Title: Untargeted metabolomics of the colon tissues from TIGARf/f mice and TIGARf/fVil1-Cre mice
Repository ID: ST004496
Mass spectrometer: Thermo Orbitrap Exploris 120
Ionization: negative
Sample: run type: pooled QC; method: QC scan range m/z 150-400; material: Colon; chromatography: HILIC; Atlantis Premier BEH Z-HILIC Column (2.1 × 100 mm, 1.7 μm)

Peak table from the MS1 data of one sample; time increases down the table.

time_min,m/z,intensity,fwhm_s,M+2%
4.06,328.9621,1.1e4,3,-
4.06,163.9998,1.1e4,4,-
4.06,187.0611,9.9e3,5,-
4.06,166.9145,8.9e3,28,-
4.06,269.1393,8.7e3,5,-
4.06,238.8700,7.9e3,19,-
4.06,257.1394,7.1e3,7,-
4.06,377.0856,6.8e3,4,-
4.06,273.9017,6.6e3,3,-
4.06,321.1013,6.3e3,3,-
4.06,198.9804,5.7e3,10,-
4.06,330.9596,5.4e3,3,-
4.06,342.9793,4.7e3,13,-
4.06,158.8931,4.5e3,7,-
4.06,363.1112,4.4e3,4,-
4.06,353.1995,4.4e3,6,-
4.06,292.0943,4.4e3,9,-
4.06,341.0540,4.1e3,4,-
4.06,368.2225,4.0e3,18,-
4.06,189.0669,3.7e3,8,-
4.06,337.2054,3.5e3,11,-
4.06,167.0713,3.2e3,6,-
4.07,359.0611,2.9e4,3,-
4.07,365.1159,2.8e4,2,-
4.07,265.1028,1.9e4,2,-
4.07,362.0356,1.8e4,2,-
4.07,288.0513,1.7e4,3,-
4.07,264.0335,1.5e4,2,-
4.07,335.0174,1.4e4,2,-
4.07,194.0545,1.4e4,3,-
4.07,187.9813,9.6e3,6,-
4.07,248.0025,9.1e3,6,-
4.07,374.0933,7.9e3,3,-
4.07,199.0699,7.7e3,2,-
4.07,220.0075,5.9e3,3,-
4.07,241.9224,5.8e3,5,-
4.07,203.9814,5.0e3,3,-
4.07,224.0279,4.8e3,5,-
4.07,378.1530,4.8e3,4,-
4.07,157.0508,3.5e3,8,-
4.07,159.0663,3.2e3,6,-
4.08,190.0179,2.4e4,3,-
4.08,195.9298,1.7e4,6,-
4.08,316.0502,1.4e4,3,-
4.08,225.9275,1.2e4,6,-
4.08,352.0264,4.7e3,2,-
4.08,236.8703,4.5e3,19,-
4.09,246.0295,9.9e3,3,-
4.09,168.9802,7.7e3,7,-
4.09,252.0466,5.8e3,3,-
4.10,239.8712,4.1e3,22,-
4.11,238.9939,3.6e3,13,-
4.13,283.9531,1.6e4,8,-
4.13,281.9820,6.3e3,12,-
4.13,259.9087,4.1e3,6,-
4.13,237.9519,3.8e3,8,-
4.13,219.9775,2.5e4,8,-
4.13,211.0012,2.1e4,3,-
4.13,204.9244,9.1e3,7,-
4.13,237.9741,3.1e3,5,-
4.14,258.9315,9.4e3,8,-
4.14,156.9908,5.0e3,13,-
4.14,344.9575,3.3e3,8,-
4.15,256.9341,1.1e4,8,-
4.15,285.9501,6.0e3,7,-
4.15,201.9059,4.6e3,9,-
4.15,222.9367,4.3e3,8,-
4.15,310.9721,3.8e3,7,-
4.15,265.9869,3.8e3,6,-
4.15,306.0621,3.4e3,6,-
4.15,215.8376,3.4e3,5,-
4.16,282.9755,2.3e4,32,-
4.16,238.9686,1.1e4,10,-
4.16,331.9590,6.0e3,8,-
4.16,211.9292,4.0e3,9,-
4.16,201.9500,1.5e4,8,-
4.16,231.9436,1.0e4,7,-
4.16,192.9113,1.0e4,21,-
4.16,301.9806,6.4e3,7,-
4.16,203.9471,5.9e3,8,-
4.16,278.9870,5.9e3,10,-
4.16,162.9399,5.0e3,9,-
4.16,285.0616,3.7e3,2,-
4.16,383.1123,5.4e3,2,-
4.16,157.9707,4.8e3,27,-
4.16,217.0166,4.0e3,5,-
4.17,176.9289,5.2e3,8,-
4.17,359.9533,5.0e3,7,-
4.17,262.9552,4.7e3,7,-
4.17,185.0456,4.1e3,7,-
4.17,340.9341,4.0e3,8,-
4.17,173.0346,3.6e3,3,-
4.17,286.9276,3.5e3,6,-
4.17,276.9429,1.8e4,9,-
4.17,216.0820,1.3e4,2,-
4.17,288.9792,1.2e4,4,-
4.17,217.0661,8.3e3,4,-
4.17,158.0346,6.7e3,4,-
4.17,156.0190,6.4e3,3,-
4.17,210.9314,5.1e3,8,-
